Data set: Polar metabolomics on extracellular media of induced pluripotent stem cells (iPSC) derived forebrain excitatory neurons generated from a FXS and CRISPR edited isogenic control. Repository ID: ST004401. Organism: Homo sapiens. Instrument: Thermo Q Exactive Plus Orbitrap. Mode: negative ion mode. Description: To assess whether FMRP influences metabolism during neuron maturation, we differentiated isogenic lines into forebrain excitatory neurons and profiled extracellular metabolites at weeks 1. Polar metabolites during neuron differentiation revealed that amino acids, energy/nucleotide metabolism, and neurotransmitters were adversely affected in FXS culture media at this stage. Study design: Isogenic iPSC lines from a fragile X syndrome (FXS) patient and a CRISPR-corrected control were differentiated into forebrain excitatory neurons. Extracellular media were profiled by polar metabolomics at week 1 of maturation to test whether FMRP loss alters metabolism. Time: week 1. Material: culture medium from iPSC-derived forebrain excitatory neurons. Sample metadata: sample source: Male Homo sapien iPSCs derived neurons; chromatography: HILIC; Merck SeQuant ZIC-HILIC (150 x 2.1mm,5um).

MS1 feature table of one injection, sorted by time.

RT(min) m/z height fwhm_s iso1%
12.39 147.067 2.7e5 10 -
12.39 107.024 2.6e5 22 -
12.39 108.019 2.6e5 22 -
12.39 172.062 2.5e5 6 -
12.39 119.024 1.8e5 7 -
12.39 160.051 1.7e5 23 -
12.39 117.019 1.3e5 6 -
12.39 158.046 1.2e5 23 -
12.39 190.073 1.2e5 22 -
12.39 228.089 1.1e5 3 15
12.39 225.089 1.1e5 3 -
12.39 150.030 1.1e5 7 -
12.39 174.066 1.0e5 22 -
12.39 152.046 1.0e5 22 -
12.39 160.062 9.9e4 7 -
12.39 178.061 9.6e4 6 -
12.39 94.003 9.5e4 22 -
12.39 200.057 9.0e4 6 -
12.39 200.094 9.0e4 23 -
12.39 134.071 8.5e4 10 -
12.39 191.057 7.9e4 22 -
12.39 169.051 7.7e4 6 -
12.39 205.073 7.5e4 7 -
12.39 237.089 7.4e4 4 -
12.39 107.036 7.3e4 4 -
12.39 140.045 7.0e4 23 -
12.39 135.019 6.5e4 4 -
12.39 226.073 6.5e4 3 -
12.39 191.093 6.2e4 22 -
12.39 142.040 6.1e4 22 -
12.39 230.104 5.9e4 3 -
12.39 176.046 5.9e4 6 -
12.39 158.071 5.7e4 22 -
12.39 211.073 5.6e4 22 -
12.39 137.046 5.5e4 20 -
12.39 185.046 5.4e4 6 -
12.39 240.089 5.2e4 4 -
12.39 229.084 5.0e4 4 -
12.39 230.068 4.9e4 3 -
12.39 162.030 4.8e4 20 -
12.39 244.084 4.6e4 3 -
12.39 190.062 4.5e4 7 -
12.39 180.077 4.5e4 20 -
12.39 117.045 4.5e4 20 -
12.39 153.030 4.0e4 25 -
12.39 126.019 3.9e4 9 -
12.39 251.105 3.6e4 4 -
12.39 115.029 3.4e4 6 -
12.39 197.083 3.4e4 23 -
12.39 97.003 3.4e4 6 -
12.39 220.084 3.3e4 9 -
12.39 254.926 3.3e4 70 -
12.39 269.116 3.2e4 3 -
12.39 172.070 3.2e4 15 -
12.39 249.089 3.0e4 6 -
12.41 140.977 4.1e4 86 -
12.46 88.969 5.1e4 16 -
12.49 126.935 2.9e5 13 -
12.51 172.938 3.8e4 12 -
12.51 118.926 3.0e4 16 -
12.54 74.023 1.7e5 10 -
12.56 91.029 2.9e5 12 -
12.56 155.035 5.9e4 6 -
12.56 176.046 4.7e4 10 -
12.56 115.029 4.3e4 6 -
12.56 125.899 4.2e4 20 -
12.56 185.046 4.0e4 16 -
12.56 182.046 3.9e4 12 -
12.56 78.966 3.4e4 23 -
12.56 176.082 3.4e4 4 -
12.56 117.045 3.2e4 7 -
12.58 118.050 2.1e5 36 -
12.58 91.039 3.8e4 103 -
12.58 71.012 3.7e4 96 -
12.61 126.935 2.9e5 10 -
12.61 121.028 2.1e5 51 -
12.61 151.039 3.4e4 42 -
12.61 167.107 3.3e4 14 -
12.61 325.031 3.0e4 30 -
12.66 221.154 7.1e4 84 -
12.66 395.251 4.1e4 13 12
12.68 108.019 2.7e5 6 -
12.68 87.044 2.6e5 20 -
12.68 94.003 1.3e5 6 -
12.68 138.030 8.7e4 6 -
12.68 120.019 8.6e4 6 -
12.68 96.055 8.4e4 6 -
12.68 158.035 6.5e4 6 -
12.68 291.055 6.4e4 19 -
12.68 156.056 6.2e4 13 -
12.68 146.054 6.2e4 6 -
12.68 135.019 6.2e4 7 -
12.68 118.004 6.1e4 6 -
12.68 143.035 5.5e4 7 -
12.68 110.043 5.4e4 14 -
12.68 211.073 5.2e4 12 -
12.68 112.050 4.9e4 26 -
12.68 170.046 4.5e4 6 -
12.68 100.003 4.4e4 40 -
12.68 94.040 4.4e4 6 -
12.68 141.066 4.2e4 52 -
12.68 93.045 4.1e4 49 -
12.68 173.957 3.8e4 14 -
12.68 287.039 3.7e4 17 -
12.68 115.050 3.6e4 30 -
12.68 186.066 3.5e4 10 -
12.68 93.000 3.4e4 23 -
12.68 191.019 3.1e4 25 -
12.68 127.014 3.1e4 12 -
12.68 347.161 3.0e4 13 -
12.70 98.023 2.3e5 23 -
12.70 96.968 2.2e5 215 -
12.70 235.121 1.8e5 103 15
12.70 129.055 1.3e5 36 -
12.70 203.088 1.3e5 27 -
12.70 154.946 1.1e5 78 -
12.70 219.066 1.0e5 23 -
12.70 319.064 8.0e4 14 -
12.70 135.030 7.6e4 7 -
12.70 178.061 7.2e4 16 -
12.70 196.062 7.0e4 16 -
12.70 147.030 6.8e4 6 -
12.70 191.093 6.2e4 6 -
12.70 199.073 5.2e4 12 -
12.70 177.041 5.0e4 7 -
12.70 146.094 4.4e4 19 -
12.70 165.077 4.3e4 14 -
12.70 217.073 4.2e4 12 -
12.70 125.899 4.2e4 6 -
12.70 371.176 3.9e4 13 -
12.70 126.019 3.4e4 16 -
12.73 230.076 1.4e5 23 -
12.73 146.965 1.3e5 88 -
12.73 151.117 9.8e4 16 -
12.73 265.057 7.7e4 22 5
12.73 259.059 6.0e4 24 -
12.73 115.920 5.7e4 22 -
12.73 331.184 5.1e4 16 22
12.73 165.018 3.8e4 114 -
12.73 236.105 3.4e4 36 -
12.73 387.154 3.1e4 18 -
12.73 243.081 8.4e4 26 -
12.75 126.055 1.8e5 13 -
12.75 185.090 1.6e5 20 -
12.75 100.932 4.8e4 19 -
12.75 155.065 4.7e4 25 -
12.75 283.074 4.6e4 22 -
12.75 238.128 4.2e4 34 -
12.75 285.038 3.8e4 23 -
12.78 170.081 3.4e4 36 -
12.80 114.935 5.0e4 100 -
12.80 211.097 3.4e4 52 -
12.82 172.051 4.6e4 22 -
12.82 144.019 3.7e4 9 -
12.82 158.054 3.6e4 6 -
12.82 115.029 3.4e4 6 -
12.82 147.055 3.1e4 9 -
12.85 133.051 3.0e5 20 -
12.85 94.003 1.1e5 6 -
12.85 134.071 7.9e4 7 -
12.85 117.019 7.8e4 7 -
12.85 107.933 5.1e4 107 -
12.85 79.029 4.3e4 7 -
12.85 180.077 4.2e4 26 -
12.85 76.003 4.2e4 7 -
12.85 104.024 3.9e4 7 -
12.85 217.073 3.5e4 14 -
12.85 153.066 3.3e4 20 -
12.85 149.054 3.1e4 6 -
12.87 172.957 2.8e5 145 -
12.87 125.899 5.0e4 6 -
12.90 126.055 2.2e5 67 -
12.90 165.091 5.5e4 146 -
12.90 156.066 3.7e4 112 -
12.90 176.941 3.0e4 12 -
12.92 262.908 3.4e4 17 -
12.95 118.050 1.8e5 16 -
12.95 123.901 1.2e5 106 -
12.95 144.066 4.1e4 123 -
12.97 222.915 4.8e4 23 -
12.97 153.066 3.2e4 12 -
12.99 196.935 4.9e4 16 -
13.02 246.930 3.5e4 14 -
13.02 72.008 3.5e4 45 -
13.02 126.030 3.2e4 7 -
13.04 188.954 3.4e4 19 -
13.04 140.977 3.1e4 19 -
13.04 116.933 3.0e4 7 -
13.07 125.899 4.5e4 7 -
13.09 150.066 2.1e5 27 -
13.09 162.078 5.8e4 13 -
13.09 169.051 5.2e4 29 -
13.09 115.029 4.6e4 6 -
13.09 189.041 4.5e4 6 -
13.09 190.061 4.4e4 6 -
13.09 197.083 4.3e4 6 -
13.09 118.003 4.3e4 12 -
13.09 182.047 4.1e4 7 -
13.09 170.046 3.8e4 26 -
13.09 149.054 3.7e4 9 -
